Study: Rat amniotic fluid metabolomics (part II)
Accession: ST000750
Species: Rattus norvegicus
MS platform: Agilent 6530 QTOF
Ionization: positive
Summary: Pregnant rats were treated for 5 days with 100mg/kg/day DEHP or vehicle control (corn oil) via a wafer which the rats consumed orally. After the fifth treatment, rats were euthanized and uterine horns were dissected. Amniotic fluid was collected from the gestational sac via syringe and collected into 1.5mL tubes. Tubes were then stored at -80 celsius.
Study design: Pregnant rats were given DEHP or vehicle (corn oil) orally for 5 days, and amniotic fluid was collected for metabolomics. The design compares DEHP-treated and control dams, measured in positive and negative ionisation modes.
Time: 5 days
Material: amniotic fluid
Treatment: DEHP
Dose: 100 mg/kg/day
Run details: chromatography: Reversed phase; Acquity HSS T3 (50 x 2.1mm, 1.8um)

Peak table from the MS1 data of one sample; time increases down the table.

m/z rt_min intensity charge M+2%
281.167 21.77 6.5e3 - -
565.307 21.77 4.9e3 1 -
296.134 21.77 3.3e3 - -
161.100 21.77 2.5e3 - -
291.227 21.77 2.4e3 - -
385.379 21.78 9.9e3 1 -
394.327 21.78 4.1e3 - -
493.314 21.78 2.0e3 - -
380.256 21.78 7.2e3 1 -
501.288 21.78 3.2e3 - -
279.223 21.78 3.1e3 - -
287.626 21.78 2.7e3 - -
397.245 21.78 2.5e3 - -
279.641 21.78 2.2e3 - -
602.276 21.78 2.2e3 1 -
337.241 21.79 9.4e3 1 -
307.236 21.79 3.9e3 - -
263.198 21.79 3.2e3 - -
269.617 21.79 2.8e3 - -
323.254 21.80 7.8e3 - -
373.235 21.81 4.6e3 - -
441.227 21.81 4.4e3 - -
537.340 21.81 3.7e3 - -
353.263 21.81 2.9e3 - -
434.268 21.81 2.6e3 - -
476.283 21.81 2.3e3 - -
325.222 21.81 2.0e3 - -
322.251 21.81 2.0e3 - -
383.263 21.81 2.0e3 - -
311.219 21.82 5.1e3 - -
482.325 21.82 2.9e3 - -
260.640 21.82 2.7e3 - -
147.952 21.82 2.6e3 - -
151.035 21.82 1.9e3 - -
428.374 21.83 3.5e3 - -
525.295 21.83 2.1e3 2 -
258.648 21.83 2.0e3 - -
578.276 21.83 1.0e4 - -
425.216 21.83 1.0e4 1 -
276.625 21.83 4.9e3 - -
574.265 21.83 3.9e3 1 46
268.636 21.83 3.7e3 - -
532.283 21.83 3.4e3 - -
274.125 21.83 2.6e3 - -
524.288 21.83 2.3e3 - -
274.626 21.84 7.6e3 2 -
308.615 21.84 7.0e3 1 11
584.293 21.84 5.7e3 1 -
295.617 21.84 3.4e3 - -
294.238 21.84 2.9e3 - -
581.366 21.84 2.6e3 - -
568.251 21.84 2.5e3 - -
303.603 21.84 2.3e3 - -
319.225 21.85 1.0e4 - -
293.213 21.85 4.1e3 - -
283.253 21.85 2.6e3 - -
320.234 21.85 2.1e3 - -
452.277 21.86 9.0e3 - -
245.616 21.86 6.1e3 2 -
353.256 21.86 3.2e3 - -
351.251 21.86 2.8e3 - -
399.268 21.86 2.5e3 - -
86.960 21.86 2.4e3 - -
168.016 21.87 2.6e3 - -
337.250 21.88 6.1e3 - -
302.224 21.88 3.9e3 - -
317.208 21.88 2.2e3 - -
127.985 21.88 5.9e3 - -
313.158 21.88 2.8e3 - -
303.227 21.88 2.2e3 - -
173.963 21.88 2.2e3 - -
335.252 21.89 4.7e3 - -
431.315 21.89 4.2e3 1 -
570.337 21.89 3.9e3 1 -
392.314 21.89 2.9e3 - -
592.323 21.89 2.7e3 - -
604.382 21.89 2.2e3 - -
443.298 21.90 6.8e3 1 -
515.279 21.90 4.2e3 - -
579.279 21.90 3.3e3 - -
268.147 21.90 2.2e3 - -
324.259 21.90 2.2e3 - -
317.604 21.90 1.9e3 - -
275.626 21.91 1.0e4 2 -
308.617 21.91 9.2e3 2 -
277.213 21.91 4.4e3 1 -
258.651 21.91 2.5e3 - -
284.231 21.93 2.4e3 - -
353.264 21.93 5.5e3 - -
526.305 21.93 3.4e3 2 -
487.323 21.94 9.8e3 1 11
142.987 21.94 6.3e3 - -
140.961 21.94 5.5e3 - -
397.307 21.94 4.9e3 1 -
367.232 21.94 2.2e3 - -
279.226 21.94 2.1e3 - -
288.634 21.95 7.1e3 - -
604.293 21.95 6.6e3 - -
321.624 21.95 5.2e3 - -
287.634 21.95 5.0e3 2 -
289.631 21.95 3.3e3 - -
289.139 21.95 2.9e3 - -
551.314 21.96 8.9e3 2 -
600.280 21.96 2.9e3 1 54
538.309 21.96 2.3e3 2 -
104.107 21.97 1.2e4 1 -
293.646 21.97 4.6e3 - -
258.624 21.97 4.2e3 - -
394.331 21.97 3.7e3 - -
299.136 21.97 3.3e3 - -
320.624 21.97 2.7e3 - -
341.608 21.97 2.5e3 - -
342.610 21.97 2.2e3 - -
302.627 21.97 2.1e3 - -
328.608 21.97 2.1e3 - -
585.305 21.97 2.1e3 - -
299.633 21.98 9.3e3 2 -
333.624 21.98 9.3e3 2 -
634.309 21.98 8.7e3 1 -
624.279 21.98 7.7e3 1 38
301.632 21.98 7.6e3 2 -
478.293 21.98 7.1e3 - -
531.350 21.98 6.1e3 - -
582.295 21.98 5.0e3 - -
388.526 21.98 3.8e3 - -
597.306 21.98 3.7e3 2 -
572.297 21.98 3.5e3 2 -
532.328 21.98 3.3e3 - -
607.323 21.98 2.8e3 1 -
618.267 21.98 2.7e3 1 60
530.295 21.98 2.7e3 2 -
290.631 21.98 2.4e3 - -
575.813 21.98 2.3e3 - -
532.809 21.98 1.9e3 - -
628.290 21.98 1.1e4 1 -
343.191 21.98 7.9e3 - -
327.248 21.98 4.3e3 - -
439.271 21.98 2.3e3 - -
524.275 21.99 1.2e4 1 -
363.310 21.99 9.5e3 1 -
447.264 21.99 6.1e3 1 18
380.334 21.99 4.6e3 - -
540.244 21.99 4.1e3 - -
554.792 21.99 2.5e3 - -
553.314 21.99 2.0e3 - -
548.275 22.00 1.0e4 1 -
201.132 22.00 6.0e3 2 -
195.122 22.00 5.5e3 - -
497.204 22.00 3.2e3 - -
309.219 22.02 7.9e3 1 -
206.631 22.03 4.3e3 2 -
185.990 22.03 3.3e3 - -
331.227 22.03 3.1e3 - -
187.984 22.03 2.1e3 - -
255.231 22.03 2.1e3 - -
481.263 22.03 1.9e3 - -
239.149 22.03 1.0e4 - -
139.977 22.03 3.2e3 - -
213.639 22.03 3.0e3 - -
339.231 22.03 2.5e3 - -
328.319 22.03 2.2e3 - -
176.953 22.03 2.1e3 - -
189.620 22.04 8.7e3 - -
299.258 22.04 6.3e3 - -
169.107 22.04 5.3e3 - -
174.958 22.04 3.1e3 - -
188.918 22.04 2.7e3 - -
378.231 22.04 2.2e3 - -
308.230 22.04 2.1e3 - -
307.231 22.05 9.6e3 - -
283.174 22.05 6.9e3 - -
415.301 22.05 3.9e3 - -
375.253 22.05 2.9e3 - -
144.065 22.05 2.3e3 - -
459.331 22.06 5.0e3 - -
489.317 22.06 3.8e3 1 -
482.401 22.06 2.0e3 - -
287.634 22.07 1.1e4 2 -
333.625 22.07 6.4e3 2 -
321.623 22.07 5.4e3 - -
634.308 22.07 5.2e3 1 -
624.278 22.07 5.0e3 - -
558.289 22.07 4.1e3 - -
320.625 22.07 3.3e3 - -
624.360 22.07 2.4e3 - -
604.294 22.08 1.2e4 1 23
388.527 22.08 7.8e3 3 -
380.526 22.08 7.7e3 3 -
440.772 22.08 4.1e3 2 -
429.778 22.08 4.0e3 - -
281.644 22.08 3.8e3 - -
593.294 22.08 3.7e3 - -
516.825 22.08 3.6e3 - -
553.632 22.08 3.4e3 3 -
798.979 22.08 3.3e3 2 -
287.135 22.08 3.1e3 - -
851.953 22.08 2.8e3 2 -
639.261 22.08 2.6e3 1 -
591.773 22.08 2.3e3 - -
389.201 22.08 2.3e3 - -
